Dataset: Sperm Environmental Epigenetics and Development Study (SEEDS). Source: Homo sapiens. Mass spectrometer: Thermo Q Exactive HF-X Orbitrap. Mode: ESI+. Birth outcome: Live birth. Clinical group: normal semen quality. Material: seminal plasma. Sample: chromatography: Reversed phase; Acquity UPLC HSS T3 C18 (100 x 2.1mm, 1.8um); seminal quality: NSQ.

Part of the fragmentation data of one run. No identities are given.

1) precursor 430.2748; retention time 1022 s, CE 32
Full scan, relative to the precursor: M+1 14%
mz <- c(80.9474, 98.0100, 101.8898, 158.9676, 311.2961, 402.2403, 420.2548, 430.2684)
rel <- c(26, 11, 12, 12, 100, 44, 13, 35)

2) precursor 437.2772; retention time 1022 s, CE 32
mz <- c(59.0368, 73.9585, 80.9473, 125.9069, 158.9941, 159.0243, 170.9951, 173.0121, 174.9896, 177.0035, 185.0114, 189.0036, 341.1987, 359.2098, 373.2192, 377.2119)
rel <- c(11, 11, 17, 12, 25, 14, 18, 26, 29, 17, 26, 24, 100, 94, 27, 28)

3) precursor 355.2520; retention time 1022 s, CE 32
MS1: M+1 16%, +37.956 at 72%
mz <- c(73.0464, 80.9479, 82.9450, 91.0574, 114.9729, 119.0362, 263.1584, 285.0113, 294.9626, 323.2294, 341.2356)
rel <- c(11, 32, 16, 10, 8, 7, 7, 24, 11, 67, 100)

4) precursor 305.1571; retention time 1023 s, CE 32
mz <- c(51.9405, 67.9350, 84.9377, 184.8638, 201.8657, 202.8735, 203.8801, 216.8893, 217.8573, 218.8683, 219.8744, 220.8841, 221.8840, 230.8683, 232.8840, 234.8990, 242.9038, 259.8407, 276.8531, 277.8493, 290.9633, 305.1583)
rel <- c(4, 7, 3, 2, 9, 20, 7, 3, 3, 25, 9, 31, 2, 3, 2, 6, 5, 2, 2, 3, 8, 100)

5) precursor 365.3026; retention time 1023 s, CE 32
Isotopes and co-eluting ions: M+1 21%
mz <- c(80.9478, 90.9772, 138.0552, 158.9648, 200.8570, 201.8661, 202.8727, 203.8804, 216.8905, 218.8680, 219.8686, 220.8839, 221.8883, 230.8658, 318.9196, 319.9254, 336.9320, 337.9317, 365.3032)
rel <- c(8, 4, 5, 3, 3, 2, 18, 2, 3, 32, 6, 15, 2, 2, 14, 2, 61, 10, 100)

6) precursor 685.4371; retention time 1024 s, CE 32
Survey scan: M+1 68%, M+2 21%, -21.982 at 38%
mz <- c(80.9477, 152.8918, 181.9620, 317.2070, 337.8622, 517.9024, 685.4331)
rel <- c(2, 1, 1, 3, 1, 1, 100)

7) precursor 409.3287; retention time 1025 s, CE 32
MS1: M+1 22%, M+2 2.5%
mz <- c(409.0735, 409.3289)
rel <- c(1, 100)

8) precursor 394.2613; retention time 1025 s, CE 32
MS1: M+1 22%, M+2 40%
mz <- c(155.9954, 158.0112, 170.0110, 172.0269, 174.0060, 176.0213, 181.0519, 184.0274, 186.0423, 188.0217, 195.0694, 198.0428, 202.0369, 212.0579, 226.0737, 240.0894, 254.1047, 268.1208, 282.1361, 296.1516, 310.1672, 394.2590)
rel <- c(34, 62, 88, 40, 83, 14, 18, 100, 22, 82, 15, 60, 35, 26, 19, 30, 31, 14, 23, 34, 15, 92)

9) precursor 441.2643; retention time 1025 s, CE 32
mz <- c(92.9613, 130.9783, 146.9735, 147.9557, 148.9876, 162.9678, 171.0076, 174.0057, 175.0048, 185.0249, 188.9841, 189.0189, 199.0420, 255.1040, 315.1566, 367.2278, 385.2380, 389.2118, 391.2327, 395.2604, 413.2699, 427.2845)
rel <- c(8, 7, 9, 6, 7, 7, 27, 5, 8, 15, 5, 24, 7, 5, 45, 10, 13, 6, 6, 58, 100, 8)

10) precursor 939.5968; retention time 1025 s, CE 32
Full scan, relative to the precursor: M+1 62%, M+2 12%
mz <- c(80.9474, 163.1127, 184.0745, 203.1433, 219.1745, 219.2234, 234.8741, 234.9210, 631.4155, 639.4238, 661.4030, 939.5977)
rel <- c(1, 1, 1, 1, 16, 1, 1, 1, 1, 1, 3, 100)

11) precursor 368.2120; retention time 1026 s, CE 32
mz <- c(129.9808, 147.9539, 155.9615, 168.0325, 169.9749, 171.9933, 175.9854, 186.0094, 190.0035, 200.0265, 204.0211, 214.0374, 226.0373, 240.0508, 254.0670, 268.0831, 283.1732, 309.2730, 362.1602, 364.1745, 366.1965, 368.2066)
rel <- c(8, 6, 13, 5, 5, 12, 6, 13, 25, 9, 10, 6, 5, 5, 6, 6, 6, 8, 6, 7, 10, 100)

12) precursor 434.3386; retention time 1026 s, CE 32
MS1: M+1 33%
mz <- c(71.9109, 80.9477, 82.9449, 149.9399, 237.0790, 302.7883, 370.2306, 388.2392, 402.3220, 406.2488, 420.3243)
rel <- c(9, 20, 11, 8, 32, 11, 20, 36, 13, 17, 100)

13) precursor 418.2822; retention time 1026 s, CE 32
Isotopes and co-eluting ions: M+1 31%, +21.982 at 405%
mz <- c(80.9481, 89.5953, 104.7406)
rel <- c(100, 18, 19)

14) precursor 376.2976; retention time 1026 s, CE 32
mz <- c(80.9485, 90.9768, 109.9652, 158.9647, 176.9236, 218.8716, 266.9847, 278.9450, 296.9530, 302.8065, 348.4084, 362.8993)
rel <- c(57, 100, 29, 43, 32, 39, 47, 51, 81, 61, 44, 40)

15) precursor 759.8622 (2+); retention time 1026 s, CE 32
mz <- c(124.9999, 184.0735, 185.0746, 264.2681, 291.8044, 302.8020, 303.8012, 397.8972, 405.8761, 435.9184, 439.9124, 440.9156, 453.9203, 556.8804, 584.8961, 596.8905, 598.8893, 599.8951, 600.8834, 612.8972, 757.8676, 920.8179)
rel <- c(5, 100, 3, 6, 3, 2, 3, 4, 5, 4, 15, 4, 4, 2, 3, 5, 42, 15, 6, 3, 11, 4)

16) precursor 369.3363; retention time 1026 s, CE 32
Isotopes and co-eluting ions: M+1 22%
mz <- c(57.0338, 57.0702, 67.0543, 69.0700, 71.0857, 81.0701, 83.0857, 85.1012, 95.0856, 97.1012, 107.0858, 109.1014, 111.1166, 121.1015, 123.1169, 133.1019, 135.1172, 147.1172, 149.1337, 161.1330, 175.1475, 215.1815)
rel <- c(26, 100, 23, 32, 89, 66, 40, 58, 100, 33, 26, 82, 23, 25, 34, 23, 58, 87, 29, 73, 28, 24)

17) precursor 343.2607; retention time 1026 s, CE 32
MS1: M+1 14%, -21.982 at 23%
mz <- c(78.9379, 80.9479, 137.0576, 146.0555, 176.9896, 235.9272, 240.2316, 276.9504, 283.2658, 284.2653, 294.9581, 329.1788)
rel <- c(12, 39, 12, 13, 14, 16, 26, 32, 25, 100, 40, 19)

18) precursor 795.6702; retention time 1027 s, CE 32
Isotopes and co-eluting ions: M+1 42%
mz <- c(80.9488, 184.0750, 302.8215, 409.3261, 784.7683)
rel <- c(72, 90, 66, 100, 90)

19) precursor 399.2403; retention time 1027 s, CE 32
mz <- c(57.0702, 80.9476, 174.9914, 367.2205)
rel <- c(70, 100, 64, 75)

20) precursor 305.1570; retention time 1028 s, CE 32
mz <- c(51.9403, 67.9350, 84.9377, 201.8660, 202.8734, 203.8790, 216.8905, 217.8602, 218.8680, 219.8745, 220.8839, 221.8848, 230.8662, 232.8827, 234.8994, 242.9067, 259.8401, 272.9536, 276.8535, 277.8528, 290.9619, 305.1579)
rel <- c(4, 7, 2, 7, 19, 7, 3, 2, 24, 9, 29, 3, 2, 2, 5, 4, 2, 2, 2, 3, 9, 100)

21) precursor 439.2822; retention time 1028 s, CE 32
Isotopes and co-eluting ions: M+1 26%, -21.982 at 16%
mz <- c(80.9473, 90.9764, 92.8909, 112.9001, 171.0051, 184.0717, 302.7794, 315.1507, 423.8042)
rel <- c(57, 30, 21, 23, 34, 45, 39, 100, 45)

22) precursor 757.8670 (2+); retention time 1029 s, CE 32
mz <- c(124.9997, 184.0735, 291.8042, 302.7984, 303.8081, 307.8024, 405.8737, 435.9248, 439.9130, 453.9276, 552.8811, 568.8729, 584.9138, 594.8946, 596.9021, 598.8924, 599.8826, 612.9043, 753.8474, 757.8630, 916.8348, 917.8363)
rel <- c(7, 100, 10, 8, 10, 7, 12, 10, 25, 11, 7, 7, 12, 20, 25, 72, 20, 32, 7, 42, 18, 11)

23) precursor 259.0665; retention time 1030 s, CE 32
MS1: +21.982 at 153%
mz <- c(51.9403, 67.9351, 80.9480, 82.9450, 167.0189, 170.1166, 183.0147, 185.0294, 197.0289, 199.0606, 201.0252, 201.8658, 203.8821, 213.0270, 215.0403, 218.8679, 219.8767, 220.8812, 227.0506, 227.1313, 231.0345, 245.0508)
rel <- c(3, 3, 3, 2, 11, 4, 7, 30, 13, 2, 9, 6, 3, 5, 100, 14, 12, 3, 10, 2, 5, 100)

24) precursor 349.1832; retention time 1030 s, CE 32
mz <- c(51.0300, 80.9483, 139.0158, 200.8785, 215.0230, 216.8742, 218.8891, 232.9527, 272.9820, 302.9469, 320.9597, 349.1826)
rel <- c(1, 2, 2, 3, 1, 3, 2, 1, 8, 3, 4, 100)

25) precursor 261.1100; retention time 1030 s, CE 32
mz <- c(67.9347, 202.8697, 217.0414, 218.8673, 219.8730, 220.8793, 229.1191, 247.0506)
rel <- c(23, 38, 51, 22, 26, 100, 17, 57)

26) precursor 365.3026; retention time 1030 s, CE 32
mz <- c(80.9478, 90.9766, 138.0553, 158.9633, 168.0658, 184.0750, 184.8627, 200.8577, 202.8738, 203.8775, 218.8683, 219.8716, 220.8842, 230.8683, 300.9146, 302.7725, 318.9214, 333.1552, 336.9320, 337.9346, 350.9496, 365.3030)
rel <- c(10, 4, 10, 3, 3, 6, 2, 4, 24, 3, 41, 7, 17, 4, 2, 4, 16, 2, 81, 15, 3, 100)

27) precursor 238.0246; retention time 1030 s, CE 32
mz <- c(64.9768, 71.0484, 90.9757, 100.0750, 131.9970, 133.9755, 135.9557, 147.9896, 149.0578, 149.9704, 151.9875, 176.0029, 178.0061, 190.0019, 191.9807, 192.0179, 197.9254, 205.9970, 208.0130, 208.0655, 210.0317, 224.0655)
rel <- c(28, 35, 38, 30, 24, 31, 26, 20, 43, 40, 28, 61, 25, 37, 26, 51, 20, 61, 28, 19, 87, 100)

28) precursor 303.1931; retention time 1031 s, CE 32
mz <- c(80.9480, 167.8689, 199.8761, 200.8788, 214.9133, 216.8720, 217.8825, 218.8899, 226.8821, 230.8788, 232.8942, 244.8900, 256.8403, 256.8921, 257.8421, 260.8864, 271.1531, 274.8459, 274.9070, 275.8520, 288.9733, 303.1907)
rel <- c(35, 12, 11, 41, 13, 40, 13, 62, 16, 11, 29, 67, 15, 30, 28, 13, 13, 20, 80, 33, 15, 100)

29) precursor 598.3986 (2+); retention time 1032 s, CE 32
mz <- c(89.0602, 91.1196, 105.0348, 122.9131, 133.0852, 149.5864, 149.6109, 234.5208, 268.4142, 291.8086, 302.8160, 405.8701, 422.9121, 423.8864, 435.9237, 439.9188, 453.9239, 472.4832, 538.8620, 598.4000, 1173.8148, 1174.7802)
rel <- c(1, 1, 1, 1, 1, 1, 1, 1, 1, 1, 1, 2, 1, 1, 1, 2, 2, 1, 1, 100, 13, 7)

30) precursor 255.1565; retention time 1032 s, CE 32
mz <- c(59.9305, 68.0005, 76.9331, 80.9477, 87.0808, 98.0250, 105.0337, 195.1054, 196.9561, 209.0138, 211.0291, 212.8805, 216.8921, 223.0944, 227.0235, 230.8934, 241.0385, 241.0924, 255.1579)
rel <- c(6, 6, 21, 37, 28, 6, 6, 6, 11, 7, 6, 24, 11, 8, 10, 6, 20, 6, 100)
